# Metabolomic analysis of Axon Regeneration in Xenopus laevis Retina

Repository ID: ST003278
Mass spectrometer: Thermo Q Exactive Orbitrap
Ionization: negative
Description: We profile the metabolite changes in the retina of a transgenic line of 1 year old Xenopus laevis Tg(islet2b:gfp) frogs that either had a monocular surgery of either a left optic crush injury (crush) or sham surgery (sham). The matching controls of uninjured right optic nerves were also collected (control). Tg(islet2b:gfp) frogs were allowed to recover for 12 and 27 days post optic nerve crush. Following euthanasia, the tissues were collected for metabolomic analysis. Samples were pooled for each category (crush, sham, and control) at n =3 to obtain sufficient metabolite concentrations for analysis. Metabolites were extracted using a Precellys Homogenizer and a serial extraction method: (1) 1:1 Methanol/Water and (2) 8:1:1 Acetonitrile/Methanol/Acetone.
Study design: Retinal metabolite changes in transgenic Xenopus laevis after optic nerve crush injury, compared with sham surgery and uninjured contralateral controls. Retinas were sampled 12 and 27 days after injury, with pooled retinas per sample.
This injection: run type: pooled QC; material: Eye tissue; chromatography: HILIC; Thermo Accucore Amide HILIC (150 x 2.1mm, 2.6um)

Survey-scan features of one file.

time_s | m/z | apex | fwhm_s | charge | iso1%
700 | 221.8518 | 7.8e3 | 15 | - | -
700 | 87.7218 | 8.5e2 | 12 | - | -
702 | 82.9528 | 8.2e4 | 11 | - | -
702 | 105.0181 | 5.0e4 | 8 | 1 | 4
702 | 94.9892 | 5.3e3 | 8 | - | -
702 | 107.9925 | 3.8e3 | 12 | - | -
702 | 89.0231 | 2.4e3 | 9 | - | -
702 | 96.9863 | 1.9e3 | 12 | - | -
702 | 87.7202 | 9.0e2 | 16 | - | -
702 | 87.7210 | 8.8e2 | 15 | - | -
702 | 443.6781 | 6.6e2 | 13 | - | -
702 | 91.0003 | 6.3e2 | 14 | - | -
703 | 193.8149 | 2.3e4 | 14 | - | -
703 | 197.8023 | 2.9e3 | 15 | - | -
703 | 436.0713 | 2.0e3 | 17 | - | -
703 | 468.0773 | 1.3e3 | 24 | - | -
703 | 100.9448 | 9.1e2 | 40 | - | -
703 | 242.0015 | 9.0e2 | 47 | - | -
703 | 345.9823 | 7.7e2 | 12 | - | -
705 | 177.8647 | 8.5e2 | 43 | - | -
705 | 337.0812 | 7.0e2 | 15 | - | -
705 | 227.2578 | 6.3e2 | 39 | - | -
707 | 164.8352 | 7.9e4 | 5 | - | -
707 | 132.8667 | 7.7e4 | 23 | - | -
707 | 158.8457 | 1.7e4 | 5 | - | -
707 | 180.9722 | 1.5e4 | 5 | - | -
707 | 127.0001 | 1.4e4 | 7 | - | -
707 | 190.9277 | 1.4e4 | 15 | - | -
707 | 170.8700 | 1.3e4 | 19 | - | -
707 | 204.9435 | 1.2e4 | 15 | - | -
707 | 166.8323 | 9.3e3 | 5 | - | -
707 | 172.8670 | 8.7e3 | 17 | - | -
707 | 184.8857 | 7.8e3 | 15 | - | -
707 | 194.9880 | 7.5e3 | 21 | - | -
707 | 189.8573 | 7.4e3 | 5 | - | -
707 | 180.8988 | 7.4e3 | 15 | - | -
707 | 163.8386 | 6.7e3 | 14 | - | -
707 | 248.9603 | 6.2e3 | 7 | - | -
707 | 200.8048 | 5.2e3 | 21 | - | -
707 | 218.9593 | 4.3e3 | 14 | - | -
